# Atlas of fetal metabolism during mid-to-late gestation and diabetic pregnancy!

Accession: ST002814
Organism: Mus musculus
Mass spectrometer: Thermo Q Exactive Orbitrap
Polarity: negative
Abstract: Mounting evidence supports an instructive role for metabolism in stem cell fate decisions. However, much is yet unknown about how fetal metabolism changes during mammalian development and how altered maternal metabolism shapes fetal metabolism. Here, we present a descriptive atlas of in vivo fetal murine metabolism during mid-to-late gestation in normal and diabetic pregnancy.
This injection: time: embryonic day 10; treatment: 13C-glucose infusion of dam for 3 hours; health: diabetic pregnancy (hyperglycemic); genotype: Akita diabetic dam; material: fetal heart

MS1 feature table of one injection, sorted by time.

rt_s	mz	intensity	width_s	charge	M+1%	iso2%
321	437.1691	2.9e4	31	-	-	-
321	326.9497	2.3e4	13	-	-	-
321	126.9861	2.1e4	16	-	-	-
321	215.0667	1.9e4	29	-	-	-
324	137.0345	2.0e5	29	-	-	-
324	163.0603	1.8e5	35	-	-	-
324	325.0362	1.4e5	19	-	-	-
324	259.1300	1.4e5	35	-	-	-
324	537.0887	1.2e5	22	1	27	-
324	632.1505	7.8e4	28	-	-	-
324	437.0396	6.8e4	29	-	-	-
324	502.0601	6.1e4	22	-	-	-
324	198.9951	4.8e4	19	-	-	-
324	389.0855	4.6e4	25	-	-	-
324	399.1176	3.7e4	19	-	-	-
324	510.0456	3.6e4	19	-	-	-
324	393.1172	3.6e4	25	-	-	-
324	262.0141	3.1e4	29	-	-	-
324	105.9348	2.5e4	178	-	-	-
324	229.0480	2.4e4	32	-	-	-
324	278.0703	2.4e4	25	-	-	-
324	261.0729	2.1e4	22	-	-	-
324	105.0545	2.0e4	128	-	-	-
324	172.9976	1.8e4	28	-	-	-
324	412.1208	1.7e4	25	-	-	-
327	75.0075	2.7e5	41	-	-	-
327	477.0597	2.0e5	22	1	13	-
327	503.0561	2.0e5	25	1	17	-
327	187.0604	1.9e5	35	1	12	-
327	242.0780	1.9e5	29	1	11	-
327	225.0337	1.5e5	32	-	-	-
327	265.0096	1.2e5	38	-	-	-
327	302.0150	1.0e5	35	-	-	-
327	182.8971	1.0e5	57	-	-	-
327	643.0918	8.4e4	28	-	-	-
327	434.1599	7.6e4	32	1	29	-
327	411.1288	7.4e4	35	-	-	-
327	629.0955	6.8e4	25	-	-	-
327	429.0499	6.2e4	32	-	-	-
327	102.0185	5.4e4	41	-	-	-
327	511.0414	5.3e4	25	-	-	-
327	459.0490	4.9e4	19	-	-	-
327	425.0792	4.5e4	19	-	-	-
327	297.0146	4.4e4	35	-	-	-
327	277.0149	4.3e4	25	-	-	-
327	422.1434	4.2e4	28	-	-	-
327	832.1980	3.9e4	22	-	-	-
327	393.0809	3.7e4	19	-	-	-
327	184.8935	3.4e4	134	-	-	-
327	363.1062	3.3e4	25	-	-	-
327	387.1064	3.1e4	19	-	-	-
327	339.0504	2.7e4	25	-	-	-
327	459.1751	2.5e4	19	-	-	-
327	423.0695	2.1e4	16	-	-	-
327	94.9548	2.0e4	60	-	-	-
327	165.9967	1.7e4	22	-	-	-
327	230.1033	1.5e4	16	-	-	-
330	199.1103	1.7e5	29	-	-	-
330	610.1700	1.4e5	25	1	21	-
330	406.0720	1.2e5	25	-	-	-
330	199.0172	1.1e5	29	-	-	-
330	199.0555	1.1e5	22	-	-	-
330	293.1144	8.8e4	32	-	-	-
330	143.0703	6.6e4	41	-	-	-
330	607.1131	6.5e4	19	-	-	-
330	399.1677	5.5e4	19	-	-	-
330	158.0279	5.1e4	35	-	-	-
330	199.0128	5.0e4	25	-	-	-
330	581.0332	4.8e4	25	-	-	-
330	599.1272	4.6e4	16	-	-	-
330	203.0300	4.4e4	19	-	-	-
330	637.0815	4.3e4	22	-	-	-
330	398.9905	4.1e4	19	-	-	-
330	821.1529	3.8e4	13	-	-	-
330	323.0205	3.4e4	19	-	-	-
330	370.0657	3.3e4	22	-	-	-
330	99.7711	3.3e4	19	-	-	-
330	390.0804	2.7e4	25	-	-	-
330	659.0641	2.4e4	13	-	-	-
330	204.0297	2.3e4	83	-	-	-
330	305.0018	2.2e4	35	-	-	-
330	185.0284	2.1e4	16	-	-	-
330	193.1074	1.9e4	48	-	-	-
333	199.0289	3.2e5	31	-	-	-
333	199.0671	2.6e5	28	-	-	-
333	198.9641	1.8e5	25	-	-	-
333	199.1137	1.5e5	28	-	-	-
333	399.0539	1.3e5	22	-	-	-
333	199.0245	1.3e5	25	-	-	-
333	182.9553	1.2e5	64	-	-	-
333	443.0464	1.0e5	31	-	-	-
333	146.0812	8.0e4	31	-	-	-
333	357.0702	7.7e4	25	-	-	-
333	399.0606	6.6e4	19	-	-	-
333	217.1077	6.2e4	35	-	-	-
333	199.0725	6.2e4	25	-	-	-
333	183.0310	6.1e4	38	-	-	-
333	184.9519	4.1e4	73	-	-	-
333	191.0102	3.8e4	22	-	-	-
333	843.1346	3.5e4	19	-	-	-
333	170.0200	3.4e4	77	-	-	-
333	373.1016	3.3e4	25	-	-	-
333	224.0375	3.3e4	28	-	-	-
333	212.0926	2.9e4	31	-	-	-
333	239.0174	2.8e4	22	-	-	-
333	190.9490	2.7e4	25	-	-	-
333	317.0182	2.6e4	13	-	-	-
333	359.0770	2.2e4	16	-	-	-
333	465.0282	2.1e4	25	-	-	-
333	86.0235	2.1e4	112	-	-	-
333	203.0554	1.8e4	47	-	-	-
333	377.0855	1.6e4	22	-	-	-
333	235.1211	1.4e4	34	-	-	-
337	243.0621	3.1e5	34	1	11	-
337	443.1071	2.4e5	28	1	16	-
337	383.0467	1.8e5	19	1	15	-
337	157.0245	1.5e5	38	-	-	-
337	199.0213	8.9e4	28	-	-	-
337	236.9932	7.4e4	38	-	-	-
337	422.0680	7.2e4	32	-	-	-
337	480.1136	6.2e4	22	-	-	-
337	78.9573	5.3e4	31	-	-	-
337	254.9952	5.2e4	31	-	-	-
337	603.0154	3.5e4	28	-	-	-
337	172.0687	3.2e4	31	-	-	-
337	116.1042	3.0e4	13	-	-	-
337	413.0465	2.8e4	16	-	-	-
337	159.0313	2.6e4	22	-	-	-
337	109.0049	2.3e4	22	-	-	-
337	280.9837	2.2e4	22	-	-	-
337	116.0789	2.0e4	13	-	-	-
337	510.9589	2.0e4	28	-	-	-
337	435.0897	1.8e4	19	-	-	-
337	142.0863	1.7e4	28	-	-	-
337	117.0676	1.6e4	13	-	-	-
337	237.1340	1.4e4	19	-	-	-
340	380.9887	1.8e5	44	1	16	-
340	576.1631	1.4e5	19	1	21	-
340	150.0411	1.2e5	28	-	-	-
340	130.0216	1.1e5	34	1	17	-
340	388.0814	8.7e4	41	-	-	-
340	128.0706	7.1e4	28	-	-	-
340	182.9804	4.2e4	157	-	-	-
340	324.0523	3.7e4	16	-	-	-
340	286.9915	2.9e4	31	-	-	-
340	556.1371	2.8e4	16	-	-	-
340	298.9630	2.8e4	28	-	-	-
340	379.1012	2.5e4	16	-	-	-
340	621.2129	2.4e4	32	-	-	-
340	129.9992	2.3e4	144	-	-	-
340	514.0989	2.3e4	38	-	-	-
340	432.1072	2.2e4	28	-	-	-
340	180.0328	2.0e4	35	-	-	-
340	285.1342	1.8e4	29	-	-	-
340	421.0531	1.6e4	19	-	-	-
340	592.0767	1.6e4	31	-	-	-
340	318.9964	1.5e4	35	-	-	-
343	199.0484	1.8e5	41	-	-	-
343	199.0047	1.7e5	28	-	-	-
343	450.9801	1.7e5	41	1	17	-
343	420.1278	8.2e4	38	-	-	-
343	261.0122	7.3e4	38	-	-	-
343	184.9672	7.2e4	96	-	-	-
343	351.0712	5.9e4	22	-	-	-
343	182.9297	5.5e4	96	-	-	-
343	379.9923	5.4e4	41	-	-	-
343	280.0688	5.3e4	31	-	-	-
343	116.0841	4.7e4	25	-	-	-
343	353.0407	4.3e4	16	-	-	-
343	113.0345	4.1e4	38	-	-	-
343	116.0571	3.6e4	22	-	-	-
343	191.0476	3.5e4	28	-	-	-
343	267.0511	3.2e4	28	-	-	-
343	324.9932	3.2e4	35	-	-	-
343	458.9661	3.2e4	38	-	-	-
343	190.9889	3.1e4	28	-	-	-
343	349.0905	2.7e4	15	-	-	-
343	111.0077	2.5e4	51	-	-	-
343	276.1089	2.5e4	12	-	-	-
343	598.1450	2.3e4	12	-	-	-
343	121.0429	2.2e4	47	-	-	-
343	402.9704	1.9e4	35	-	-	-
343	125.0345	1.7e4	22	-	-	-
346	294.9934	3.6e5	35	1	6	-
346	372.9707	2.4e5	28	1	14	-
346	182.9554	1.2e5	125	-	-	-
346	293.9972	9.0e4	38	-	-	-
346	215.0556	7.7e4	35	-	-	-
346	143.0451	6.5e4	31	-	-	-
346	184.9870	4.2e4	77	-	-	-
346	329.0878	3.3e4	31	-	-	-
346	208.0278	3.2e4	32	-	-	-
346	364.9850	3.1e4	28	-	-	-
346	166.0766	2.6e4	37	-	-	-
346	326.9838	2.4e4	35	-	-	-
346	129.0340	1.8e4	22	-	-	-
346	184.9262	1.5e4	31	-	-	-
349	233.0776	1.5e5	28	-	-	-
349	173.0559	1.3e5	38	-	-	-
349	122.9746	1.2e5	60	-	-	-
349	93.0440	8.2e4	31	-	-	-
349	371.9744	5.2e4	32	-	-	-
349	165.0759	4.2e4	28	-	-	-
349	127.0753	3.9e4	41	-	-	-
349	184.9523	3.8e4	103	-	-	-
349	125.0961	3.0e4	28	-	-	-
349	184.9537	2.7e4	61	-	-	-
349	245.0665	2.2e4	38	-	-	-
349	166.9566	1.7e4	19	-	-	-
352	182.9905	1.2e5	31	-	-	-
352	151.0251	1.0e5	31	-	-	-
352	152.5337	9.2e4	28	-	-	-
352	140.9853	9.1e4	73	-	-	-
352	189.0760	8.5e4	86	-	-	-
352	632.1733	5.1e4	122	-	-	-
352	231.1235	3.5e4	32	-	-	-
352	186.0763	3.3e4	32	-	-	-
352	312.1024	2.8e4	22	-	-	-
352	279.0984	2.7e4	22	-	-	-
352	126.0021	2.5e4	22	-	-	-
352	215.0469	2.5e4	25	-	-	-
352	390.9813	2.5e4	18	-	-	-
352	350.0403	2.4e4	12	-	-	-
352	245.1030	2.3e4	38	-	-	-
352	185.0562	2.3e4	22	-	-	-
352	587.2058	2.3e4	12	-	-	-
352	138.0298	2.0e4	25	-	-	-
352	209.0789	1.9e4	19	-	-	-
352	335.9022	1.7e4	22	-	-	-
355	480.1401	1.5e5	22	-	-	-
355	239.5664	1.2e5	25	-	-	-
355	137.9856	1.2e5	61	1	13	-
355	177.0398	1.1e5	41	-	-	-
355	206.0462	1.1e5	35	-	-	-
355	250.0365	9.3e4	35	-	-	-
355	155.0106	7.9e4	19	-	-	-
355	114.0413	7.6e4	12	-	-	-
355	398.1001	7.3e4	18	-	-	-
355	356.0922	6.1e4	31	1	28	-
355	192.0873	5.4e4	25	-	-	-
355	217.0714	5.3e4	45	-	-	-
355	230.0101	5.2e4	22	-	-	-
355	326.9611	4.6e4	19	-	-	-
355	139.0060	4.2e4	35	-	-	-
355	134.9720	4.0e4	19	-	-	-
355	296.0733	3.9e4	25	-	-	-
355	188.0235	3.4e4	16	-	-	-
355	114.0222	3.4e4	22	-	-	-
355	391.5715	3.3e4	22	-	-	-
355	238.0306	3.3e4	16	-	-	-
355	171.0405	2.9e4	118	-	-	-
355	131.0703	2.5e4	58	-	-	-
355	194.9396	2.1e4	16	-	-	-
355	166.0608	2.1e4	29	-	-	-
355	114.0605	1.9e4	16	-	-	-
355	114.0632	1.9e4	19	-	-	-
355	275.9353	1.8e4	19	-	-	-
355	470.0089	1.7e4	12	-	-	-
355	283.0786	1.5e4	16	-	-	-
358	374.1027	1.0e5	31	1	23	-
358	187.1080	9.7e4	25	-	-	-
358	784.1501	8.5e4	25	1	35	-
358	99.0075	6.7e4	47	-	-	-
358	154.0476	3.8e4	25	-	-	-
358	298.9135	3.7e4	41	-	-	-
358	257.9246	2.4e4	45	-	-	-
358	172.0458	2.2e4	19	-	-	-
358	115.0519	2.2e4	19	-	-	-
358	455.0973	2.0e4	13	-	-	-
358	364.0837	1.9e4	16	-	-	-
358	191.0665	1.8e4	16	-	-	-
358	272.0188	1.6e4	16	-	-	-
362	179.0343	3.5e5	32	1	10	-
362	168.0770	2.1e5	25	1	10	-
362	282.0844	1.2e5	29	1	18	-
362	298.0603	5.4e4	49	1	29	-
362	288.0215	5.4e4	22	-	-	-
362	171.0767	4.9e4	32	-	-	-
362	193.0501	4.1e4	32	-	-	-
362	180.0589	4.0e4	13	-	-	-
362	175.0719	3.6e4	29	-	-	-
362	304.9810	3.4e4	16	-	-	-
362	342.0429	3.3e4	16	-	-	-
362	402.0937	2.9e4	13	-	-	-
362	208.9923	2.7e4	13	-	-	-
362	210.0434	2.7e4	13	-	-	-
362	114.0383	2.6e4	22	-	-	-
362	349.0071	2.3e4	16	-	-	-
362	139.9979	2.2e4	22	-	-	-
362	244.1189	2.1e4	83	-	-	-
362	330.9971	2.0e4	13	-	-	-
362	302.1356	1.8e4	19	-	-	-
362	174.0400	1.6e4	29	-	-	-
362	386.1819	1.6e4	19	-	-	-
362	226.0717	1.6e4	22	-	-	-
365	202.0480	3.4e5	26	1	10	-
365	391.1546	2.8e5	23	1	16	-
365	151.0602	2.5e5	26	-	-	-
365	119.0338	2.3e5	32	-	-	-
365	235.9533	1.0e5	22	-	-	-
365	143.0340	9.8e4	48	-	-	-
365	212.0229	9.4e4	26	-	-	-
365	152.0204	7.6e4	29	-	-	-
365	114.0417	7.1e4	22	-	-	-
365	242.0408	7.0e4	23	-	-	-
365	214.0715	6.6e4	25	-	-	-
365	154.9463	6.5e4	49	-	-	-
365	114.0870	6.4e4	22	-	-	-
365	413.1364	6.0e4	19	-	-	-
365	420.1444	5.9e4	32	-	-	-
365	173.9568	5.0e4	49	-	-	-
365	218.0220	4.1e4	23	-	-	-
365	174.9538	3.8e4	51	-	-	-
365	405.1043	3.5e4	13	-	-	-
365	342.1196	3.3e4	29	-	-	-
365	253.0192	3.2e4	25	-	-	-
365	249.0615	3.2e4	29	-	-	-
365	243.0873	2.7e4	96	-	-	-
365	411.0897	2.7e4	23	-	-	-
365	333.0124	2.7e4	19	-	-	-
365	114.0582	2.5e4	22	-	-	-
365	208.9342	2.5e4	19	-	-	-
365	286.9705	2.4e4	16	-	-	-
365	166.0300	2.4e4	54	-	-	-
365	323.0107	2.2e4	13	-	-	-
365	182.0203	1.9e4	22	-	-	-
365	148.0606	1.9e4	19	-	-	-
365	215.1032	1.9e4	16	-	-	-
365	171.0193	1.7e4	55	-	-	-
365	187.0353	1.6e4	22	-	-	-
365	121.0239	1.3e4	30	-	-	-
368	354.0318	3.5e5	19	1	12	6
368	383.1225	2.5e5	19	1	21	-
368	128.0091	2.1e5	26	-	-	-
368	215.0920	1.3e5	29	-	-	-
368	182.9355	1.2e5	35	-	-	-
368	131.0451	9.6e4	26	-	-	-
368	300.0394	8.2e4	49	-	-	-
368	154.0247	7.0e4	36	-	-	-
368	154.0136	5.3e4	39	-	-	-
368	343.0633	4.2e4	29	-	-	-
368	399.0965	3.5e4	16	-	-	-
368	222.0439	3.4e4	23	-	-	-
368	305.0114	3.2e4	20	-	-	-
368	205.0820	3.0e4	23	-	-	-
368	114.0697	3.0e4	29	-	-	-
368	163.0392	2.6e4	20	-	-	-
368	196.0282	2.4e4	16	-	-	-
368	633.1757	2.2e4	106	-	-	-
368	108.0282	2.1e4	19	-	-	-
368	247.0823	2.0e4	26	-	-	-
368	236.0239	1.9e4	16	-	-	-
368	310.1297	1.9e4	35	-	-	-
368	114.0467	1.8e4	16	-	-	-
368	276.0546	1.8e4	13	-	-	-
368	195.0151	1.7e4	16	-	-	-
368	297.0220	1.6e4	13	-	-	-
371	170.9961	2.4e5	86	-	-	-
371	132.0292	1.8e5	42	-	-	-
371	270.0654	1.2e5	30	-	-	-
371	172.0607	8.6e4	23	-	-	-
371	185.0810	7.8e4	32	-	-	-
371	88.0392	7.7e4	29	-	-	-
371	120.0655	5.9e4	23	-	-	-
371	304.0804	4.7e4	26	-	-	-
371	552.2592	4.1e4	20	-	-	-
371	522.2455	3.7e4	13	-	-	-
371	145.0608	3.3e4	39	-	-	-
371	544.2271	3.2e4	13	-	-	-
371	94.9918	3.1e4	74	-	-	-
371	159.0765	3.1e4	20	-	-	-
371	141.0659	2.2e4	13	-	-	-
371	361.0554	2.0e4	29	-	-	-
371	233.0665	2.0e4	36	-	-	-
371	210.0801	1.7e4	39	-	-	-
371	222.0616	1.7e4	35	-	-	-
375	341.1716	3.5e5	20	1	18	-
375	252.1088	2.1e5	20	1	9	-
375	155.0200	1.1e5	26	-	-	-
375	183.0285	1.1e5	36	-	-	-
375	363.1538	1.0e5	23	-	-	-
375	277.0864	8.0e4	20	-	-	-
375	502.2769	6.1e4	17	-	-	-
375	118.0498	4.8e4	42	-	-	-
375	436.1223	4.1e4	26	-	-	-
375	524.2588	3.8e4	13	-	-	-
375	339.1918	3.7e4	17	-	-	-
375	185.0269	3.7e4	52	-	-	-
375	169.0497	3.4e4	30	-	-	-
375	295.0840	3.2e4	13	-	-	-
375	174.0766	2.6e4	39	-	-	-
375	193.0711	2.3e4	23	-	-	-
375	258.0749	2.1e4	23	-	-	-
375	141.0911	1.7e4	16	-	-	-
378	229.0479	1.6e5	23	-	-	-
378	220.1186	1.6e5	23	-	-	-
378	141.0159	1.5e5	30	-	-	-
378	417.1516	1.4e5	20	1	18	-
378	262.1297	1.4e5	23	-	-	-
378	73.0283	1.4e5	26	-	-	-
